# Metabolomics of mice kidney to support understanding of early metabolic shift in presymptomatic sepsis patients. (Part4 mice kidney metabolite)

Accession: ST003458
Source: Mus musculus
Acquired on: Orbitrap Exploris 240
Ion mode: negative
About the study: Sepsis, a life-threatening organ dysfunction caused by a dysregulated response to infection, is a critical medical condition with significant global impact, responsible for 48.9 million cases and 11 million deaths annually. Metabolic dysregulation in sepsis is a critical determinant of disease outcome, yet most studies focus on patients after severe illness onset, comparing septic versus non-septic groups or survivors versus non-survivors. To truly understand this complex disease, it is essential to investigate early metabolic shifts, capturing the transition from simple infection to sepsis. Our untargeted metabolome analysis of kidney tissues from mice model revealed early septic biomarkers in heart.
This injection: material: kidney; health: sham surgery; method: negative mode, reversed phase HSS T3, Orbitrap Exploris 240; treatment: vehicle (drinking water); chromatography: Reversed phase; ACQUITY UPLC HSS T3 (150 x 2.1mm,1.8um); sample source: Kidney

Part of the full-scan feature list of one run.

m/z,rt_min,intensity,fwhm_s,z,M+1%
387.985,4.61,7.1e5,3,-,-
279.039,4.61,4.5e5,3,-,-
231.135,4.61,4.3e5,3,-,-
245.114,4.66,1.9e6,3,1,11
336.060,4.67,6.5e5,2,-,-
336.168,4.67,5.0e5,4,1,19
258.146,4.68,6.3e5,3,-,-
652.343,4.69,4.2e5,3,1,32
68.996,4.73,1.4e6,6,-,-
206.973,4.73,8.0e5,39,-,-
178.978,4.73,7.7e5,39,-,-
258.182,4.73,5.7e5,3,1,14
269.126,4.76,1.2e6,3,1,10
231.135,4.76,9.7e5,3,1,12
292.167,4.76,3.9e5,4,1,17
125.873,4.90,1.4e6,20,-,-
100.934,4.90,7.3e5,3,-,-
137.899,4.90,4.6e5,35,-,-
129.936,4.90,4.0e5,4,-,-
259.130,4.93,4.6e5,3,-,-
215.869,4.96,1.5e6,20,-,-
217.866,4.96,9.4e5,20,1,3
127.870,4.96,8.5e5,20,-,-
207.837,4.96,5.6e5,19,-,-
205.840,4.96,5.5e5,18,-,-
237.088,5.00,3.6e5,3,-,-
201.124,5.01,2.1e6,3,1,10
346.047,5.01,6.6e5,3,-,-
336.018,5.01,6.1e5,3,-,-
325.989,5.01,4.7e5,3,1,12
286.188,5.02,3.7e6,3,1,12
496.241,5.02,5.1e5,3,1,23
267.073,5.05,1.6e7,3,1,10
112.986,5.05,4.5e6,5,1,2
381.066,5.05,4.2e6,3,1,13
259.130,5.05,2.1e6,3,1,13
325.107,5.05,1.9e6,2,1,13
330.069,5.05,1.1e6,3,1,11
535.154,5.05,9.9e5,2,1,25
303.050,5.05,8.2e5,3,1,15
391.938,5.05,6.0e5,3,1,15
411.996,5.05,4.0e5,3,-,-
413.004,5.05,3.4e5,3,1,10
360.071,5.06,9.2e6,3,1,12
628.152,5.06,1.4e6,3,1,23
231.932,5.06,1.4e6,6,-,-
187.942,5.06,1.1e6,5,-,-
187.109,5.13,3.8e5,3,-,-
201.124,5.14,1.9e6,4,1,9
325.989,5.14,3.6e5,4,-,-
346.047,5.14,3.4e5,3,-,-
553.238,5.23,3.7e5,3,1,23
187.109,5.25,1.2e6,3,1,9
215.140,5.32,2.2e6,3,1,11
360.062,5.32,4.3e5,3,-,-
350.034,5.32,4.2e5,3,-,-
340.005,5.32,3.6e5,3,-,-
283.068,5.34,1.2e6,3,1,12
283.068,5.41,6.7e5,3,-,-
225.897,5.45,1.7e6,25,-,-
135.902,5.45,1.5e6,26,1,1
215.869,5.45,1.5e6,24,1,2
125.873,5.45,1.3e6,24,1,2
207.837,5.45,6.1e5,10,-,-
205.840,5.45,5.8e5,24,-,-
100.934,5.45,5.5e5,5,-,-
227.894,5.45,5.3e5,25,1,4
221.947,5.46,3.7e5,26,-,-
307.016,5.51,4.6e5,4,-,-
265.083,5.51,4.0e5,3,-,-
317.044,5.52,2.2e6,4,-,-
308.023,5.52,8.6e5,4,1,11
558.161,5.52,7.3e5,4,-,-
352.100,5.52,6.9e5,3,1,16
297.995,5.52,6.1e5,4,1,12
512.156,5.52,3.4e5,3,-,-
217.119,5.52,3.3e5,3,-,-
444.168,5.53,5.3e6,3,1,32
172.122,5.53,3.6e6,3,1,9
490.174,5.53,3.1e6,3,1,24
231.932,5.53,2.6e6,7,-,-
617.297,5.53,2.5e6,3,1,33
187.942,5.53,2.1e6,7,-,-
744.421,5.53,1.2e6,3,-,-
318.052,5.53,1.1e6,4,1,11
571.292,5.53,8.7e5,3,1,34
443.161,5.53,8.4e5,3,-,-
355.076,5.53,8.0e5,3,1,13
241.083,5.53,7.9e5,3,1,11
461.220,5.53,7.8e5,3,1,21
277.060,5.53,7.5e5,3,1,9
434.139,5.53,6.9e5,3,-,-
475.983,5.53,5.5e5,3,1,26
435.147,5.53,5.4e5,3,-,-
607.269,5.53,5.2e5,3,-,-
400.178,5.53,5.0e5,3,1,18
616.290,5.53,5.0e5,3,-,-
359.055,5.53,4.7e5,3,1,21
273.054,5.53,4.6e5,4,-,-
287.089,5.53,4.4e5,3,1,26
489.166,5.53,4.2e5,3,-,-
588.344,5.53,3.3e5,3,-,-
609.247,5.55,3.4e5,2,-,-
436.118,5.56,1.9e6,3,1,27
482.124,5.56,9.5e5,3,1,24
601.197,5.56,6.7e5,3,1,32
428.068,5.57,5.1e6,3,1,35
164.072,5.57,2.8e6,3,1,9
474.073,5.57,2.1e6,3,1,24
68.996,5.57,1.9e6,11,1,1
593.147,5.57,1.9e6,3,1,35
547.141,5.57,1.1e6,3,-,-
310.002,5.57,1.0e6,3,1,10
299.973,5.57,8.0e5,3,1,12
445.120,5.57,7.9e5,3,-,-
289.945,5.57,6.3e5,3,1,12
384.078,5.57,6.1e5,3,1,26
419.046,5.57,5.4e5,3,-,-
351.005,5.57,4.4e5,3,-,-
720.271,5.57,3.5e5,3,-,-
418.039,5.58,5.7e5,3,-,-
265.004,5.58,5.5e5,3,-,-
542.061,5.58,5.4e5,4,1,27
467.933,5.58,4.2e5,4,1,28
426.072,5.58,3.3e5,3,1,25
308.994,5.59,1.6e6,4,-,-
247.112,5.59,1.1e6,3,1,10
145.931,5.61,1.6e6,15,-,-
137.899,5.62,3.5e5,12,-,-
201.124,5.64,4.2e5,3,1,9
162.839,5.65,5.2e5,53,-,-
279.135,5.67,7.3e5,3,1,17
217.119,5.70,2.0e6,3,1,10
215.869,5.73,1.0e6,11,-,-
207.837,5.73,3.7e5,11,-,-
225.897,5.74,1.2e6,12,1,3
135.902,5.74,1.1e6,12,1,3
125.873,5.74,9.7e5,11,1,3
217.866,5.74,6.5e5,11,1,3
244.130,5.74,6.3e5,3,1,12
205.840,5.74,3.7e5,11,-,-
593.311,5.79,3.5e5,3,2,71
218.103,5.80,1.4e7,3,1,10
112.986,5.80,5.0e6,4,-,-
332.096,5.80,3.5e6,3,1,12
437.214,5.80,2.5e6,3,-,-
306.992,5.80,2.0e6,3,-,-
258.146,5.80,1.5e6,3,1,10
490.126,5.80,1.1e6,3,1,32
342.968,5.80,1.0e6,3,-,-
271.015,5.80,9.2e5,3,-,-
88.040,5.80,7.4e5,3,-,-
344.965,5.80,6.3e5,3,-,-
308.989,5.80,6.2e5,3,-,-
343.976,5.80,6.1e5,3,-,-
526.102,5.80,5.5e5,3,1,53
308.000,5.80,5.2e5,3,1,10
317.020,5.80,3.7e5,3,-,-
382.101,5.82,8.2e5,3,1,13
187.109,5.84,1.2e6,3,1,9
201.124,5.87,6.4e6,3,1,9
346.047,5.87,1.2e6,3,1,14
336.018,5.87,1.0e6,3,1,11
325.989,5.87,8.4e5,3,1,12
231.135,5.89,2.0e6,3,1,10
89.024,5.90,5.6e5,11,-,-
135.902,5.92,1.0e6,12,-,-
215.869,5.93,9.3e5,19,-,-
125.873,5.93,8.6e5,19,1,2
217.866,5.93,6.2e5,19,-,-
229.156,5.96,2.1e6,3,1,12
160.842,5.96,4.9e5,56,-,-
259.130,5.99,2.2e6,3,1,11
641.345,5.99,3.3e5,3,2,75
245.114,6.02,8.1e5,3,1,10
227.104,6.02,7.6e5,3,1,11
129.056,6.06,8.1e5,4,1,6
233.097,6.06,7.1e5,3,1,11
251.104,6.07,1.5e6,3,1,11
293.151,6.07,6.4e5,3,-,-
278.115,6.09,7.1e5,3,1,14
330.204,6.11,1.8e6,3,1,14
364.049,6.12,3.9e5,5,1,14
374.078,6.12,3.5e5,5,1,17
288.157,6.13,7.4e5,3,1,11
346.162,6.13,5.9e5,3,1,14
261.128,6.15,5.2e5,3,1,15
203.082,6.16,6.0e5,3,-,-
89.024,6.16,5.5e5,15,-,-
348.005,6.16,5.4e5,3,-,-
229.156,6.17,2.5e6,5,1,11
293.151,6.17,3.5e5,3,-,-
190.054,6.19,4.9e5,3,-,-
265.119,6.20,4.8e6,3,1,15
235.109,6.20,2.5e6,3,1,13
364.036,6.20,4.8e5,3,1,36
354.008,6.20,4.8e5,3,1,24
380.031,6.20,3.9e5,3,-,-
129.056,6.21,2.3e6,3,1,6
319.984,6.21,3.8e5,3,1,12
691.817,6.22,4.4e5,3,2,67
89.024,6.25,5.8e5,5,-,-
293.114,6.27,7.1e5,3,1,15
125.873,6.29,6.2e5,8,-,-
778.927,6.31,4.3e5,3,2,90
229.156,6.32,1.2e7,3,1,12
374.078,6.32,2.6e6,3,1,15
364.049,6.32,1.8e6,3,1,15
354.020,6.32,8.8e5,3,1,24
558.236,6.32,8.0e5,2,-,-
548.207,6.32,7.9e5,2,1,28
459.319,6.32,7.6e5,2,-,-
366.215,6.33,1.0e6,3,1,16
378.203,6.33,5.6e5,3,1,22
135.902,6.36,9.7e5,36,-,-
125.873,6.37,6.0e5,16,-,-
89.024,6.37,5.4e5,8,-,-
948.955,6.40,7.6e5,3,2,91
89.024,6.41,5.4e5,5,-,-
647.327,6.42,5.4e5,3,2,70
602.266,6.42,4.9e5,3,1,30
524.250,6.42,4.1e5,3,1,23
68.996,6.44,1.5e6,8,-,-
178.051,6.45,5.8e5,3,-,-
356.984,6.46,5.9e5,3,-,-
293.151,6.46,3.6e5,3,-,-
232.119,6.47,2.9e6,3,1,11
146.082,6.47,1.5e6,3,1,6
367.013,6.47,1.1e6,3,1,13
377.041,6.47,7.9e5,3,1,16
246.992,6.47,5.1e5,3,-,-
268.096,6.47,4.9e5,3,-,-
331.036,6.47,4.3e5,3,1,14
358.981,6.47,4.0e5,3,1,13
243.171,6.49,1.4e6,3,1,13
456.294,6.50,3.8e5,3,1,23
516.315,6.51,7.3e5,3,1,22
261.128,6.51,6.3e5,3,1,11
230.997,6.52,3.3e6,3,1,9
614.316,6.52,5.7e5,3,1,28
263.140,6.54,2.8e6,3,1,14
408.063,6.54,6.8e5,3,1,20
398.034,6.54,5.0e5,3,1,18
89.024,6.56,5.7e5,11,-,-
330.204,6.58,5.3e5,3,-,-
654.335,6.59,6.7e5,3,2,58
243.171,6.60,6.6e6,3,1,14
388.094,6.60,1.2e6,3,1,17
487.350,6.60,8.4e5,3,1,27
378.065,6.60,8.0e5,3,1,17
371.266,6.61,6.3e5,3,1,17
458.212,6.61,6.2e5,3,1,21
380.196,6.61,4.9e5,3,1,18
399.273,6.62,7.1e5,3,1,21
714.880,6.62,3.8e5,3,2,76
858.385,6.65,3.5e5,3,1,42
904.959,6.67,4.4e5,3,2,94
89.024,6.68,5.5e5,4,-,-
243.171,6.69,1.2e7,3,1,13
388.094,6.69,2.5e6,3,1,17
487.350,6.69,2.0e6,3,1,27
378.065,6.69,1.4e6,3,1,17
586.267,6.69,6.2e5,2,-,-
576.238,6.69,5.7e5,2,-,-
368.036,6.69,4.9e5,3,1,19
357.164,6.69,4.0e5,3,-,-
330.204,6.71,1.3e6,3,1,16
444.196,6.71,5.3e5,3,-,-
295.112,6.71,3.7e5,3,-,-
589.795,6.73,5.2e5,3,2,63
121.030,6.75,6.6e5,3,-,-
125.873,6.76,4.0e5,33,-,-
277.156,6.78,2.1e6,3,1,16
422.078,6.78,4.3e5,3,1,18
89.024,6.79,5.5e5,7,-,-
328.224,6.81,8.5e5,3,1,15
442.217,6.81,5.2e5,3,1,18
316.167,6.82,8.7e5,3,1,16
186.114,6.85,6.1e5,3,1,7
277.156,6.86,2.2e6,4,1,17
422.078,6.86,4.5e5,5,1,22
316.167,6.93,3.5e5,3,-,-
202.108,6.97,7.2e5,3,1,10
527.270,6.98,7.3e5,3,1,26
449.254,6.98,4.2e5,3,1,23
89.024,6.99,4.9e5,5,-,-
171.066,7.00,4.3e5,3,1,9
172.098,7.00,4.0e5,3,-,-
342.240,7.01,1.3e6,3,1,16
456.233,7.01,6.0e5,3,1,23
100.934,7.02,1.5e6,17,-,-
129.936,7.02,7.8e5,31,-,-
173.082,7.02,4.7e5,3,1,9
89.024,7.07,5.1e5,3,-,-
825.419,7.10,7.7e5,3,2,79
144.046,7.10,3.6e5,3,-,-
619.296,7.14,5.0e5,3,1,33
239.093,7.19,3.5e5,3,1,15
145.931,7.20,1.1e6,11,-,-
89.024,7.20,4.7e5,7,-,-
298.943,7.23,1.1e7,3,1,5
138.020,7.24,1.0e6,3,1,6
89.024,7.24,5.4e5,6,-,-
611.414,7.28,4.9e5,3,1,31
309.963,7.28,3.4e5,3,1,13
187.098,7.29,3.9e6,3,1,10
171.103,7.33,7.8e5,3,1,10
89.024,7.34,4.5e5,7,-,-
112.986,7.39,3.3e6,28,-,-
412.207,7.39,1.3e6,3,1,19
344.219,7.39,8.9e5,3,1,15
361.209,7.39,8.2e5,3,1,15
298.214,7.39,5.2e5,3,1,19
334.190,7.39,5.2e5,3,1,18
253.192,7.39,3.7e5,3,-,-
625.430,7.41,8.7e5,3,1,34
671.435,7.41,5.7e5,3,1,33
739.423,7.41,5.5e5,3,1,36
661.407,7.41,5.2e5,3,1,32
688.425,7.41,4.4e5,3,1,29
309.101,7.43,3.9e5,3,-,-
145.931,7.45,1.1e6,11,-,-
201.113,7.51,3.9e5,3,-,-
435.958,7.53,3.4e5,3,-,-
89.024,7.54,4.3e5,5,-,-
100.934,7.61,3.0e6,20,-,-
309.101,7.61,4.3e5,3,1,14
242.176,7.73,2.1e6,3,1,13
112.986,7.74,3.4e6,11,-,-
383.982,7.83,3.1e6,3,1,22
373.953,7.83,1.5e6,3,1,22
394.890,7.87,4.2e5,80,-,-
293.176,7.97,5.5e5,3,1,21
207.139,8.01,7.9e5,3,1,16
100.934,8.11,4.0e6,35,-,-
119.908,8.11,3.9e5,45,-,-
145.931,8.13,2.2e6,35,-,-
447.972,8.28,8.1e5,3,1,33
458.001,8.29,1.6e6,3,1,30
211.918,8.35,1.2e6,63,-,-
127.870,8.35,9.2e5,59,-,-
180.973,8.35,3.3e5,156,-,-
235.926,8.36,2.3e6,69,-,-
148.879,8.36,4.2e5,57,-,-
326.903,8.38,3.4e5,90,-,-
239.067,8.49,3.8e5,3,1,14
265.148,8.51,3.1e6,3,1,12
215.869,8.51,1.3e6,60,-,-
125.873,8.54,1.4e6,48,1,3
297.153,8.56,2.0e6,8,1,17
234.924,8.56,4.3e5,60,-,-
238.875,8.56,3.4e5,58,-,-
100.934,8.61,5.3e6,26,-,-
144.923,8.61,1.6e6,61,-,-
173.926,8.61,8.2e5,69,-,-
85.947,8.61,5.5e5,73,-,-
142.914,8.61,5.2e5,61,-,-
119.908,8.61,4.8e5,22,-,-
101.941,8.61,4.6e5,70,-,-
200.859,8.61,3.8e5,5,1,21
115.921,8.61,3.8e5,47,-,-
205.840,8.61,3.6e5,57,-,-
157.900,8.61,3.5e5,60,-,-
224.896,8.62,5.2e5,57,-,-
201.889,8.62,4.1e5,60,-,-
145.931,8.63,2.5e6,36,-,-
135.902,8.63,2.2e6,63,-,-
221.947,8.63,1.7e6,68,-,-
137.899,8.63,7.4e5,63,-,-
227.894,8.63,6.5e5,61,-,-
177.957,8.64,8.0e5,67,-,-
213.915,8.64,3.9e5,61,-,-
225.897,8.66,2.0e6,62,-,-
125.873,8.67,1.4e6,11,-,-
217.866,8.68,8.6e5,60,-,-
206.973,8.68,7.3e5,65,-,-
167.928,8.73,6.8e5,62,-,-
207.837,8.73,3.7e5,57,-,-
112.986,8.78,4.8e6,25,-,-
68.996,8.80,2.6e6,5,-,-
557.233,8.80,1.2e6,5,1,27
625.223,8.80,5.8e5,5,1,34
411.305,8.81,4.5e7,4,1,27
457.311,8.81,3.9e7,4,1,28
823.618,8.81,1.1e7,3,1,53
525.299,8.81,3.9e6,4,1,29
479.293,8.81,3.1e6,4,1,27
447.282,8.81,3.1e6,3,1,27
845.600,8.81,3.0e6,3,1,51
474.301,8.81,3.0e6,3,1,26
202.079,8.81,1.5e6,4,1,15
511.230,8.81,1.5e6,4,1,35
723.482,8.81,1.3e6,3,1,44
130.944,8.81,1.3e6,4,-,-
540.234,8.81,1.2e6,4,1,39
876.530,8.81,1.1e6,4,1,72
470.288,8.81,9.2e5,3,1,29
547.281,8.81,8.5e5,5,1,27
859.595,8.81,7.7e5,3,1,44
543.257,8.81,7.3e5,3,1,37
